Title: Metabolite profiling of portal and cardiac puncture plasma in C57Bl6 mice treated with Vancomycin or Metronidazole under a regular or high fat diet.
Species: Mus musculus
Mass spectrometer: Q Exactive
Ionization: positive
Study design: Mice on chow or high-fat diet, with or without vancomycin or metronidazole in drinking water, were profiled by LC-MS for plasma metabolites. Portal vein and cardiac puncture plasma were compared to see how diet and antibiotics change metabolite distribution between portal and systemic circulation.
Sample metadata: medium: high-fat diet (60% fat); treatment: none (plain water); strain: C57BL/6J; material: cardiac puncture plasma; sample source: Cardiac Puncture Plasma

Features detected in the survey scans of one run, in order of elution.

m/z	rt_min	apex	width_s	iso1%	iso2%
498.641	9.55	4.0e5	5	-	-
738.441	9.56	3.1e5	7	44	-
205.153	9.56	2.9e5	3	-	-
248.111	9.56	2.5e5	4	-	-
170.091	9.56	7.9e5	6	8	-
167.153	9.56	1.8e5	37	-	-
126.102	9.58	1.2e6	1	-	-
143.153	9.59	2.9e5	395	-	-
246.154	9.61	7.5e5	3	9	-
143.996	9.61	4.6e5	89	5	-
109.075	9.62	7.7e5	1	-	-
716.428	9.63	2.3e5	10	-	-
109.075	9.65	1.2e6	2	7	-
127.099	9.65	3.2e5	4	-	-
84.959	9.66	3.3e5	3	-	-
191.138	9.67	3.7e5	5	-	-
513.651	9.67	1.8e5	5	-	-
144.101	9.67	1.0e6	4	-	-
188.127	9.67	7.7e5	14	-	-
512.982	9.69	4.7e5	9	71	-
122.070	9.70	1.4e6	5	7	-
144.047	9.70	3.0e5	5	-	-
111.038	9.75	2.3e5	1	-	-
118.085	9.76	6.1e5	3	-	-
171.148	9.76	5.9e5	9	-	-
84.959	9.76	3.1e5	4	-	-
145.169	9.77	1.7e5	381	-	-
498.641	9.77	1.7e5	9	-	-
498.307	9.78	2.2e5	10	14	-
75.100	9.79	4.2e5	2	-	-
174.159	9.79	3.8e5	5	10	-
527.658	9.79	3.4e5	10	17	-
527.992	9.81	3.0e5	9	48	-
148.042	9.82	8.1e5	4	6	-
118.085	9.82	5.3e5	3	-	-
413.128	9.82	1.8e5	4	17	-
125.985	9.84	1.4e6	144	-	-
100.075	9.86	2.3e5	153	-	-
171.148	9.86	7.3e5	3	-	-
171.148	9.87	7.4e5	7	-	-
75.099	9.90	4.2e5	1	-	-
84.959	9.90	2.7e5	7	-	-
276.153	9.90	1.7e5	6	-	-
227.112	9.92	8.1e5	5	12	-
102.127	9.93	2.5e6	3	-	-
542.333	9.93	2.7e5	10	15	-
128.070	9.94	1.7e5	6	-	-
241.153	9.95	8.6e5	7	15	-
542.668	9.95	2.0e5	9	-	-
75.099	9.96	4.8e5	8	-	-
373.216	9.97	3.3e5	6	16	-
124.086	10.05	1.7e5	2	-	-
102.127	10.08	2.5e6	11	-	-
192.073	10.08	2.9e5	8	8	-
124.086	10.08	2.2e5	7	7	-
128.070	10.09	1.8e5	12	-	-
171.095	10.11	4.6e5	10	-	-
161.127	10.13	2.9e5	5	-	-
118.085	10.16	3.2e5	11	-	-
84.959	10.16	2.3e5	19	-	-
102.127	10.17	2.5e6	6	-	-
171.148	10.19	5.6e5	5	-	-
357.210	10.19	3.6e5	6	19	-
231.169	10.23	1.7e5	5	-	-
75.099	10.27	4.7e5	7	-	-
177.122	10.29	1.8e5	7	8	-
79.021	10.31	2.9e6	2	-	-
188.114	10.34	1.9e5	4	21	-
128.070	10.36	1.7e5	7	-	-
102.127	10.37	2.5e6	11	-	-
175.143	10.38	2.8e6	4	8	-
113.107	10.39	5.8e5	1	7	-
171.148	10.40	5.7e5	15	-	-
118.085	10.41	3.0e5	15	-	-
79.021	10.41	3.0e6	2	-	-
75.100	10.42	4.3e5	1	-	-
173.077	10.45	3.8e5	55	-	-
102.127	10.48	2.4e6	13	-	-
171.148	10.50	5.6e5	3	-	-
163.132	10.56	6.9e5	2	-	-
79.021	10.58	2.7e6	1	-	-
84.959	10.58	2.1e5	122	-	-
75.099	10.59	4.2e5	1	-	-
104.106	10.61	4.8e5	6	-	-
296.064	10.61	2.6e5	3	11	-
121.068	10.62	6.2e5	4	-	-
171.148	10.62	5.9e5	13	-	-
163.132	10.64	7.4e5	12	-	-
79.021	10.66	2.8e6	1	-	-
260.195	10.67	2.5e5	4	17	-
102.127	10.72	2.4e6	22	-	-
75.099	10.74	4.2e5	2	-	-
163.132	10.80	6.7e5	10	-	-
167.012	10.81	1.0e6	4	-	-
171.148	10.84	5.4e5	2	-	-
167.012	10.88	8.9e5	74	-	-
171.148	10.88	5.4e5	8	-	-
247.183	10.92	2.0e5	4	11	-
246.179	10.94	1.7e6	5	-	-
123.593	10.94	4.9e5	4	-	-
79.021	10.97	2.9e6	8	-	-
128.070	10.97	1.8e5	7	-	-
205.153	10.98	4.0e5	5	11	-
79.021	11.00	2.7e6	2	-	-
171.148	11.00	5.4e5	4	-	-
118.064	11.01	1.9e5	47	-	-
135.101	11.08	2.2e5	13	-	-
128.070	11.08	1.7e5	2	-	-
102.127	11.10	2.4e6	12	-	-
242.640	11.10	1.4e6	6	25	-
79.021	11.12	2.8e6	1	-	-
126.054	11.19	2.0e5	168	-	-
129.101	11.21	3.4e5	2	-	-
79.021	11.22	2.7e6	1	-	-
79.021	11.26	2.8e6	2	-	-
129.101	11.26	9.2e5	4	6	-
79.021	11.28	2.7e6	2	-	-
75.099	11.30	4.3e5	6	-	-
79.021	11.30	2.8e6	3	-	-
184.072	11.30	1.4e6	14	-	-
114.091	11.33	1.7e5	97	-	-
130.085	11.33	2.6e5	7	-	-
214.646	11.34	3.0e5	6	-	-
102.127	11.37	2.5e6	11	-	-
79.021	11.38	2.8e6	3	-	-
171.148	11.38	5.6e5	17	-	-
79.021	11.39	2.5e6	1	-	-
79.021	11.42	2.6e6	1	-	-
75.100	11.42	3.6e5	1	-	-
79.021	11.43	2.6e6	1	-	-
79.021	11.45	2.8e6	4	-	-
171.148	11.47	5.6e5	25	-	-
179.127	11.53	2.6e6	5	17	-
357.247	11.53	7.9e5	5	20	3
79.021	11.54	2.8e6	7	-	-
240.179	11.55	2.3e5	387	-	-
75.099	11.55	4.2e5	3	-	-
102.127	11.56	2.4e6	8	-	-
128.070	11.56	1.7e5	1	-	-
141.958	11.57	2.8e5	41	-	-
102.127	11.60	2.3e6	4	-	-
118.086	11.61	1.8e5	157	-	-
75.100	11.64	3.7e5	1	-	-
141.958	11.65	2.9e5	5	-	-
118.064	11.65	1.9e5	44	-	-
102.127	11.66	2.4e6	2	-	-
75.099	11.70	3.9e5	1	-	-
128.070	11.70	1.7e5	7	-	-
146.164	11.71	2.4e6	136	8	-
102.127	11.71	2.3e6	3	-	-
79.021	11.71	2.8e6	4	-	-
75.099	11.75	4.1e5	1	-	-
185.127	11.78	4.4e5	6	22	-
75.099	11.78	4.3e5	5	-	-
100.075	11.78	2.0e5	173	-	-
79.021	11.83	2.7e6	2	-	-
141.958	11.84	3.4e5	12	-	-
171.148	11.85	5.6e5	14	-	-
118.064	11.87	1.8e5	15	-	-
102.127	11.87	2.3e6	2	-	-
128.070	11.87	1.8e5	3	-	-
79.021	11.91	2.8e6	2	-	-
75.099	11.91	4.3e5	7	-	-
128.070	11.91	1.7e5	3	-	-
79.021	12.01	2.7e6	2	-	-
102.127	12.01	2.3e6	5	-	-
102.127	12.02	2.3e6	3	-	-
79.021	12.05	2.7e6	3	-	-
163.132	12.05	7.4e5	76	-	-
126.054	12.06	2.0e5	9	-	-
128.070	12.06	1.9e5	3	-	-
171.148	12.09	5.2e5	3	-	-
118.064	12.11	2.0e5	7	-	-
79.021	12.12	2.7e6	4	-	-
75.099	12.17	4.0e5	3	-	-
102.127	12.18	2.3e6	2	-	-
126.054	12.19	1.9e5	5	-	-
79.021	12.20	2.6e6	1	-	-
79.021	12.21	2.5e6	1	-	-
79.021	12.22	2.6e6	1	-	-
79.021	12.25	2.7e6	2	-	-
75.100	12.27	3.7e5	1	-	-
125.985	12.27	7.9e5	33	-	-
79.021	12.30	2.6e6	4	-	-
102.127	12.32	2.3e6	8	-	-
79.021	12.32	2.8e6	4	-	-
167.012	12.32	7.4e5	215	-	-
171.148	12.32	5.4e5	13	-	-
126.054	12.32	1.9e5	13	-	-
102.127	12.39	2.3e6	9	-	-
163.132	12.39	7.1e5	31	-	-
118.064	12.42	1.9e5	25	-	-
79.021	12.46	2.4e6	1	-	-
128.070	12.48	1.7e5	21	-	-
102.127	12.52	2.3e6	7	-	-
79.021	12.54	2.7e6	1	-	-
171.148	12.54	5.4e5	59	-	-
79.021	12.58	2.7e6	2	-	-
75.099	12.59	3.9e5	4	-	-
84.959	12.61	1.7e5	109	-	-
